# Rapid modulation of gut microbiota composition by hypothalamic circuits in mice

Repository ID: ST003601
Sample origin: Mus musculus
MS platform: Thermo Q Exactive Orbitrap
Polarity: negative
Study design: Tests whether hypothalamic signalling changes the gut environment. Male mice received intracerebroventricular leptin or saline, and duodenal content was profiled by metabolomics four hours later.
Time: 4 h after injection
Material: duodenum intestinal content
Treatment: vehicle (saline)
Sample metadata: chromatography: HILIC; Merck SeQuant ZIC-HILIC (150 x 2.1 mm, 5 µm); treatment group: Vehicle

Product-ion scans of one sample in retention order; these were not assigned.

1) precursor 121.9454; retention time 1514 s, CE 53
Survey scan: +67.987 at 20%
{"mzs": [61.9883, 71.6283, 90.4118, 91.9913, 94.0307], "intensities": [100.00, 7.68, 8.37, 29.49, 21.95]}

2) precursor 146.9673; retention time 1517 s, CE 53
{"mzs": [61.9883], "intensities": [100.00]}

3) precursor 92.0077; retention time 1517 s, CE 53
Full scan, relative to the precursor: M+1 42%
{"mzs": [51.7247, 53.8365, 56.4529, 63.3631, 67.8590, 83.3081], "intensities": [80.76, 79.30, 100.00, 82.67, 90.77, 87.74]}

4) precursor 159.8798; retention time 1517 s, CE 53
{"mzs": [61.9884, 91.9890, 109.9289, 141.8692, 143.9226, 159.8798], "intensities": [57.28, 14.86, 12.27, 100.00, 12.70, 100.00]}

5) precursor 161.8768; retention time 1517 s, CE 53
{"mzs": [54.9197, 91.9929, 143.8667, 161.8770], "intensities": [13.00, 25.49, 100.00, 59.33]}

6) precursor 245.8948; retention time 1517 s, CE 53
{"mzs": [61.9883], "intensities": [100.00]}

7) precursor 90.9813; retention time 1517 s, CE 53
{"mzs": [51.5729, 57.0923, 62.2107, 63.4435, 66.6066, 69.5965, 85.5710], "intensities": [100.00, 88.96, 97.02, 92.63, 82.76, 95.65, 98.68]}

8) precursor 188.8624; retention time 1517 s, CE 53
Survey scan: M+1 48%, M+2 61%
{"mzs": [61.9883, 103.1184, 124.8926, 142.8696], "intensities": [100.00, 8.27, 10.77, 19.90]}

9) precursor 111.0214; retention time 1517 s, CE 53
{"mzs": [91.9887, 91.9937, 111.0213], "intensities": [50.93, 56.98, 100.00]}

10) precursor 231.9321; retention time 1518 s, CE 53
{"mzs": [61.9883, 91.9925, 99.9269, 105.9855, 160.0600, 183.1788], "intensities": [100.00, 10.30, 12.76, 6.54, 7.44, 6.57]}

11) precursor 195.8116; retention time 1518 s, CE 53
{"mzs": [61.9884, 91.9927, 110.0244, 160.8441], "intensities": [100.00, 46.48, 34.33, 45.51]}

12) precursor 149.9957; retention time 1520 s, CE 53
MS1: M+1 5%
{"mzs": [74.7059, 78.1799, 91.9910, 93.5166, 93.9118, 130.7210], "intensities": [65.19, 57.18, 100.00, 70.46, 55.76, 62.21]}

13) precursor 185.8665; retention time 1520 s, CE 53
{"mzs": [57.9756, 61.9883, 106.1430, 139.8742, 157.8843], "intensities": [13.44, 100.00, 7.23, 83.69, 51.66]}

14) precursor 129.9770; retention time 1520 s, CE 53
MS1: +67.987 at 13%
{"mzs": [61.9884, 91.9906], "intensities": [100.00, 6.02]}

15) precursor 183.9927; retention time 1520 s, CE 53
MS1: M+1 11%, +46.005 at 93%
{"mzs": [57.9756, 61.0542, 68.9957, 69.9991, 91.9891, 113.9903, 154.9525], "intensities": [22.57, 6.48, 100.00, 48.83, 9.77, 27.39, 7.04]}

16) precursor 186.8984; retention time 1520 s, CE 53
{"mzs": [61.9883, 96.8975, 122.8958, 186.8987], "intensities": [100.00, 4.73, 38.40, 6.71]}

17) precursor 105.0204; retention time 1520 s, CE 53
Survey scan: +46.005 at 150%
{"mzs": [59.0137, 63.8947, 67.1024, 69.2618, 79.3707, 80.2931, 90.6161, 95.4475, 105.0207], "intensities": [100.00, 18.91, 17.04, 15.65, 16.72, 20.08, 17.21, 20.63, 20.80]}

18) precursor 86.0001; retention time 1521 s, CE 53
{"mzs": [54.0712, 57.5690, 67.6064, 71.1123, 79.4105, 82.3977, 86.0005], "intensities": [19.21, 23.88, 20.47, 23.68, 25.46, 28.03, 100.00]}

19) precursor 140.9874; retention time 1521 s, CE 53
{"mzs": [78.9481, 92.2765, 101.8706, 117.4405, 123.2078], "intensities": [96.04, 93.36, 84.28, 83.30, 100.00]}

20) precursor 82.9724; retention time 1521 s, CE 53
{"mzs": [67.1377, 71.1353, 77.4449], "intensities": [99.90, 100.00, 97.70]}

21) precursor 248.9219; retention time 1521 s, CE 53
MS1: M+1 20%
{"mzs": [61.9180, 64.8997, 91.9926, 99.9269, 223.2642], "intensities": [33.84, 35.18, 100.00, 90.23, 54.98]}

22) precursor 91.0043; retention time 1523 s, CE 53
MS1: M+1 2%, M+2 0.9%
{"mzs": [60.4500, 67.8494], "intensities": [86.28, 100.00]}

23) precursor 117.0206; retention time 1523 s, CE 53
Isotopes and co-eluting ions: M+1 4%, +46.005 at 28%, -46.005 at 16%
{"mzs": [73.0297, 81.8774, 99.9268, 117.0209], "intensities": [100.00, 10.49, 13.98, 19.02]}

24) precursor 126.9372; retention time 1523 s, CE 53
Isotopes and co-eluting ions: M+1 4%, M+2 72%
{"mzs": [51.2820, 74.2184, 80.4392, 82.9466], "intensities": [10.97, 12.11, 11.53, 100.00]}

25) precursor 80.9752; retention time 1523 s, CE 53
{"mzs": [51.2383, 63.1670, 69.2672], "intensities": [100.00, 88.43, 98.00]}

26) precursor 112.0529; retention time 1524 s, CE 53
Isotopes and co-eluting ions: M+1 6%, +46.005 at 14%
{"mzs": [53.3707, 54.4525, 55.8315, 59.3636, 63.8730, 91.9903, 112.0531], "intensities": [9.19, 8.43, 8.59, 8.53, 7.70, 11.10, 100.00]}

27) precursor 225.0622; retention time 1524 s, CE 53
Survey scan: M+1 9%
{"mzs": [50.7559, 52.3609, 61.9887, 79.3920, 87.9261, 89.8281, 100.2589, 103.8252, 104.9297, 143.6217, 156.7428, 177.6153], "intensities": [21.39, 24.45, 100.00, 21.78, 51.12, 22.44, 23.68, 27.12, 73.19, 31.15, 30.76, 23.95]}

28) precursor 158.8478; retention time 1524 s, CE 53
{"mzs": [56.2078, 80.9306, 81.7245, 84.1497, 102.5722, 120.3523, 152.3351, 158.8480], "intensities": [31.25, 28.56, 35.06, 29.03, 30.69, 31.86, 34.62, 100.00]}

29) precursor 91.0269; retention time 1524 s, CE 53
{"mzs": [53.1260, 59.9851, 65.3619, 68.3268], "intensities": [72.36, 100.00, 89.40, 94.24]}

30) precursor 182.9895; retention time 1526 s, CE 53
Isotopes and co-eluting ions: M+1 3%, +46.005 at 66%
{"mzs": [68.9958, 112.9871], "intensities": [100.00, 23.95]}

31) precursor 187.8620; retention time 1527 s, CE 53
{"mzs": [61.9884, 141.8695, 159.8801, 187.8621], "intensities": [100.00, 74.46, 49.24, 7.72]}

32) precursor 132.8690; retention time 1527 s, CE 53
{"mzs": [68.9957, 71.0139, 85.9214, 91.9897, 112.9871, 132.8693], "intensities": [58.50, 13.85, 10.12, 21.70, 12.13, 100.00]}

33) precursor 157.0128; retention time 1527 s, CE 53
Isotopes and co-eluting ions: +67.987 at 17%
{"mzs": [79.0332, 79.9792, 89.0251, 91.9899, 101.0215], "intensities": [33.76, 37.08, 100.00, 41.87, 42.09]}

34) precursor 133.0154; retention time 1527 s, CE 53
{"mzs": [68.9960, 71.0143, 115.0052, 133.0156], "intensities": [100.00, 17.98, 18.31, 18.57]}

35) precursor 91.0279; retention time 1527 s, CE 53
{"mzs": [52.3834, 54.8683, 71.9904, 74.7749, 84.2339], "intensities": [67.68, 73.54, 74.27, 100.00, 84.13]}

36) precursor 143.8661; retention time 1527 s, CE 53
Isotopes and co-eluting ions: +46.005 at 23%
{"mzs": [52.9436, 55.6616, 59.1771, 65.5359, 67.8342, 89.2583, 91.9920, 109.4268, 123.6542], "intensities": [55.57, 51.95, 63.28, 56.30, 76.17, 58.74, 100.00, 58.15, 62.60]}

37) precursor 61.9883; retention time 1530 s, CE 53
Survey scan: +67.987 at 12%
{"mzs": [61.9884], "intensities": [100.00]}

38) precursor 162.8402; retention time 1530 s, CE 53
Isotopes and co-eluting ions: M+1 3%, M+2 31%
{"mzs": [53.9822, 61.9883, 62.9604, 162.8405], "intensities": [1.83, 15.34, 2.18, 100.00]}

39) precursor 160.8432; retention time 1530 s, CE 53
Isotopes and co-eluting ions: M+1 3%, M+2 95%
{"mzs": [52.3855, 54.2318, 54.7265, 151.3184, 160.8434], "intensities": [1.84, 1.65, 1.80, 2.16, 100.00]}

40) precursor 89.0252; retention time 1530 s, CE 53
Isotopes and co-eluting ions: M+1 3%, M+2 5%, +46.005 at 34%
{"mzs": [52.3032, 60.8812, 61.2418, 71.0142, 79.7469, 89.0251], "intensities": [1.50, 1.55, 1.66, 1.87, 1.60, 100.00]}

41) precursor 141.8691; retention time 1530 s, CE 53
{"mzs": [59.0600, 91.9929, 101.8645, 111.8444], "intensities": [48.56, 100.00, 52.25, 55.32]}

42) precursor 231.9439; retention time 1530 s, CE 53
{"mzs": [55.0610, 61.9884, 66.0703, 66.9523, 99.9269, 195.0917], "intensities": [4.38, 100.00, 4.52, 5.11, 8.24, 6.10]}

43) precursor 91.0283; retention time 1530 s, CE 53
{"mzs": [51.0382, 64.6742, 72.5394, 76.9547, 77.6412], "intensities": [97.07, 100.00, 92.48, 95.21, 95.61]}

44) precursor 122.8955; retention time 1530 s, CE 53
{"mzs": [88.0812, 91.9901, 115.8737, 120.0151, 122.8952], "intensities": [69.24, 82.96, 71.14, 89.89, 100.00]}

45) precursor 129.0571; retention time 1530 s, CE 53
{"mzs": [63.3498, 82.4107, 84.9437, 86.6573, 89.8713, 91.9925, 109.1763], "intensities": [19.04, 20.63, 100.00, 23.30, 23.51, 30.54, 21.57]}

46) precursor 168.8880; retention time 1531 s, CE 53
{"mzs": [61.9883, 73.0206, 91.9913, 122.8958], "intensities": [60.50, 31.10, 47.07, 100.00]}

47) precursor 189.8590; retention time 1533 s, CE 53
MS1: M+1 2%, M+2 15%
{"mzs": [61.9883, 143.8665, 161.8771, 189.8590], "intensities": [100.00, 69.48, 49.15, 7.46]}

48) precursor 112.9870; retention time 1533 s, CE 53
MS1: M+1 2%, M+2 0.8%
{"mzs": [68.9959, 112.9869], "intensities": [100.00, 3.02]}

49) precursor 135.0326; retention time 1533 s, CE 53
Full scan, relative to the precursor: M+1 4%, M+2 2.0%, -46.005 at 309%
{"mzs": [64.0071, 65.0146, 66.0098, 89.0251, 92.0262, 105.0079, 133.0171, 135.0328], "intensities": [5.15, 51.17, 15.66, 13.76, 100.00, 3.74, 7.09, 69.53]}

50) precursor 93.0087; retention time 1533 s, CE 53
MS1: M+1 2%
{"mzs": [50.9047, 55.0230, 56.0004, 63.0490, 65.0147, 93.0108], "intensities": [57.67, 38.84, 44.75, 43.65, 51.71, 100.00]}

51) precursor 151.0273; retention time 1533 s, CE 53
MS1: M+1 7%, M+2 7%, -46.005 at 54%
{"mzs": [52.0485, 65.9986, 100.1324, 108.0218, 151.0274], "intensities": [30.25, 29.25, 26.68, 94.48, 100.00]}

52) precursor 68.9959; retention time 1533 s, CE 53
{"mzs": [56.6946, 57.5182], "intensities": [100.00, 92.12]}

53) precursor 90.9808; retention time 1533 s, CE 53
{"mzs": [64.0072, 78.6409], "intensities": [99.80, 100.00]}

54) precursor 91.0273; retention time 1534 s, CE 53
{"mzs": [63.0383, 76.8099], "intensities": [100.00, 97.71]}

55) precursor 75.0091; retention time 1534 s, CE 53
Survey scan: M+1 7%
{"mzs": [57.1322, 75.0091], "intensities": [9.62, 100.00]}

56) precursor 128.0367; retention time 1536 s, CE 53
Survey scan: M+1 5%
{"mzs": [56.6947, 60.6413, 68.9033, 75.9407, 123.8036, 128.0368], "intensities": [5.77, 6.16, 5.03, 5.38, 6.57, 100.00]}

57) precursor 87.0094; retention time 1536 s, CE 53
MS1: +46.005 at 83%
{"mzs": [50.3516, 52.8640, 70.5319], "intensities": [92.97, 100.00, 95.31]}

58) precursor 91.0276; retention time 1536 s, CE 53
{"mzs": [54.3372, 54.5254, 57.7522, 82.3987], "intensities": [97.22, 92.53, 99.85, 100.00]}

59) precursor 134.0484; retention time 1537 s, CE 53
{"mzs": [77.3763, 83.3232, 115.9480, 124.0171, 134.0483], "intensities": [15.53, 14.66, 16.82, 21.98, 100.00]}

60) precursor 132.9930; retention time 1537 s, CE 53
{"mzs": [68.9958, 71.0140, 74.9821, 80.0484, 115.0050], "intensities": [100.00, 18.75, 16.67, 12.74, 19.75]}
